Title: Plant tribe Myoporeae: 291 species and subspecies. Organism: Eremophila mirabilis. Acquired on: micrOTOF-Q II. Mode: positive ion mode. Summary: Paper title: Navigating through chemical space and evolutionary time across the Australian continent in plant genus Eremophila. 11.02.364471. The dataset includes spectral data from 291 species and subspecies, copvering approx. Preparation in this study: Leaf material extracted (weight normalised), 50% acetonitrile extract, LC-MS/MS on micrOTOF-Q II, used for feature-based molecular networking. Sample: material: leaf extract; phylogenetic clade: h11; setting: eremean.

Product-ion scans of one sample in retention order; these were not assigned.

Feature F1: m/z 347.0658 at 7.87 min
Peak m/z	RelativeIntensity
137.0237	3
258.0521	17
286.0475	56
287.0508	8
314.0426	71
315.0461	11
331.0466	7
332.0524	100
333.0551	15
334.0589	3

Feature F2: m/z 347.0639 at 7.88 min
Peak m/z	RelativeIntensity
258.0513	17
286.0480	56
287.0516	9
302.0397	3
314.0421	73
315.0460	12
331.0486	5
332.0529	100
333.0542	20
334.0598	3

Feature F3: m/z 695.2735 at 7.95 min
Peak m/z	RelativeIntensity
97.0290	30
167.0356	81
177.0549	83
178.0601	15
207.1387	25
273.0747	9
291.0875	100
292.0849	17
309.1006	42
310.0926	13

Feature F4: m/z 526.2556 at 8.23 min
Peak m/z	RelativeIntensity
81.0755	11
121.1038	6
139.1150	8
149.0965	100
167.1076	69
168.1088	15
293.1350	29
311.1511	41
329.1607	34
330.1625	10

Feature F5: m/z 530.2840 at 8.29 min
Peak m/z	RelativeIntensity
81.0689	12
121.1042	10
149.0969	100
150.0995	19
167.1054	73
293.1404	12
311.1485	59
312.1530	16
329.1619	63
330.1739	11

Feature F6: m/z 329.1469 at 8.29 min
Peak m/z	RelativeIntensity
79.0525	14
81.0695	11
93.0695	13
109.0306	7
111.0442	13
121.1012	20
122.1058	6
149.0949	100
150.0985	13
167.1064	6

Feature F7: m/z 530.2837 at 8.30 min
Peak m/z	RelativeIntensity
81.0704	14
121.1038	8
145.0513	9
149.0947	87
167.1068	100
168.1083	9
293.1383	13
294.1360	7
311.1452	54
329.1583	52

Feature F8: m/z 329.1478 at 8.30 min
Peak m/z	RelativeIntensity
79.0549	8
81.0331	12
81.0696	22
93.0339	13
93.0703	22
111.0454	9
121.1009	32
149.0947	100
150.0992	13
167.1060	20

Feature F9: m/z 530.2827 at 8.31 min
Peak m/z	RelativeIntensity
81.0693	15
139.1104	10
149.0964	100
167.1069	93
168.1102	13
293.1374	15
311.1495	53
312.1537	11
329.1609	64
330.1606	17

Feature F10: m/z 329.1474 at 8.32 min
Peak m/z	RelativeIntensity
79.0548	9
81.0699	21
85.0276	15
93.0334	10
93.0706	21
111.0448	11
121.1018	38
149.0964	100
150.1010	13
167.1046	13

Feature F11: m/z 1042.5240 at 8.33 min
Peak m/z	RelativeIntensity
149.0980	9
167.1158	11
311.1487	34
329.1601	100
330.1620	21
495.2581	10
513.2795	11
530.2968	93
531.3018	37
532.2689	7

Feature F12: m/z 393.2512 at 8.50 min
Peak m/z	RelativeIntensity
81.0688	100
93.0689	62
95.0853	80
107.0855	80
109.1003	82
121.1014	52
133.1029	45
135.1173	55
147.1148	62
149.1319	67

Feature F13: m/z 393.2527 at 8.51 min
Peak m/z	RelativeIntensity
81.0692	100
93.0695	39
95.0856	85
107.0855	90
109.1022	88
119.0853	48
121.1012	57
123.1167	62
135.1180	48
271.2404	40

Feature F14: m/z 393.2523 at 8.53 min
Peak m/z	RelativeIntensity
81.0681	93
95.0855	100
105.0689	38
107.0851	77
109.1013	68
119.0831	40
121.1009	60
133.1014	47
135.1163	63
163.1475	41

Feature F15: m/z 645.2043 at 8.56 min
Peak m/z	RelativeIntensity
81.0714	22
121.0997	15
149.0962	71
150.0979	13
167.1034	49
293.1374	11
311.1531	14
317.0647	100
318.0708	11
329.1586	21

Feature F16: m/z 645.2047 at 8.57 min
Peak m/z	RelativeIntensity
81.0700	27
139.1091	13
149.0971	100
167.1061	66
168.1081	13
293.1370	20
311.1484	30
317.0662	96
318.0689	21
329.1589	27

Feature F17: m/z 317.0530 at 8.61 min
Peak m/z	RelativeIntensity
98.0641	7
107.0848	10
273.0422	7
274.0533	8
301.0821	5
302.0391	100
303.0457	21

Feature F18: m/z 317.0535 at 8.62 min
Peak m/z	RelativeIntensity
81.0721	4
93.0728	3
97.1042	3
137.0277	3
146.1013	3
164.0697	3
290.0817	3
302.0445	100
303.0500	13
304.0515	3

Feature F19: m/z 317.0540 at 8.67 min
Peak m/z	RelativeIntensity
137.0578	3
184.0496	3
274.0415	4
275.0678	3
301.0340	10
302.0424	100
303.0435	20
304.0632	4

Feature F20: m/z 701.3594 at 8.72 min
Peak m/z	RelativeIntensity
163.0354	23
181.0456	24
287.2341	24
305.2502	100
306.2532	21
431.2843	26
449.2886	41
450.2929	18
467.3019	50
468.3185	16

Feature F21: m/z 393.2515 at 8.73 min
Peak m/z	RelativeIntensity
81.0699	82
95.0852	100
107.0860	82
109.1031	49
121.1016	48
133.1016	41
135.1180	41
147.1172	40
161.1311	32
271.2405	32

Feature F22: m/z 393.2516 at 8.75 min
Peak m/z	RelativeIntensity
81.0700	93
93.0696	73
95.0860	92
105.0689	47
107.0854	100
109.1015	65
121.1018	66
123.1186	56
133.1031	48
135.1169	64

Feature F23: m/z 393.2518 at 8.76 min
Peak m/z	RelativeIntensity
81.0699	80
93.0706	52
95.0860	91
107.0849	100
109.0990	77
121.1007	67
123.1160	44
133.1030	41
135.1173	43
149.1337	40

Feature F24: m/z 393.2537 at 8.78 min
Peak m/z	RelativeIntensity
69.0696	33
81.0703	71
93.0704	49
95.0855	59
107.0849	100
109.1003	64
119.0860	32
121.1019	38
135.1190	43
163.1495	34

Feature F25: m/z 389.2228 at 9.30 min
Peak m/z	RelativeIntensity
81.0704	16
93.0693	19
95.0856	12
105.0689	12
109.1012	13
119.0845	12
145.0986	15
175.1479	15
343.0825	100
344.0858	21

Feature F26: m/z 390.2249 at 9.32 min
Peak m/z	RelativeIntensity
81.0695	6
93.0696	9
95.0840	7
121.1006	10
133.1041	6
145.1001	7
197.1339	6
267.2099	6
343.0806	100
344.0818	18

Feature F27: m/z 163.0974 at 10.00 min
Peak m/z	RelativeIntensity
77.0384	14
79.0530	5
91.0533	5
105.0415	4
107.0489	100
108.0501	13
115.0612	5

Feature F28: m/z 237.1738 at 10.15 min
Peak m/z	RelativeIntensity
97.0665	15
105.0706	22
107.0848	21
109.1012	22
111.0794	57
163.1136	20
189.1285	22
204.1474	63
219.1732	100
220.1773	16

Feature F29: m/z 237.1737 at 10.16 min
Peak m/z	RelativeIntensity
97.0639	19
105.0696	10
111.0807	48
135.0814	11
147.1163	15
163.1086	15
189.1265	40
204.1514	76
219.1752	100
220.1783	19

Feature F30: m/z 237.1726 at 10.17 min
Peak m/z	RelativeIntensity
97.0648	18
105.0701	13
111.0801	63
135.0817	10
147.1160	12
163.1134	14
189.1278	28
204.1525	68
219.1750	100
220.1775	20
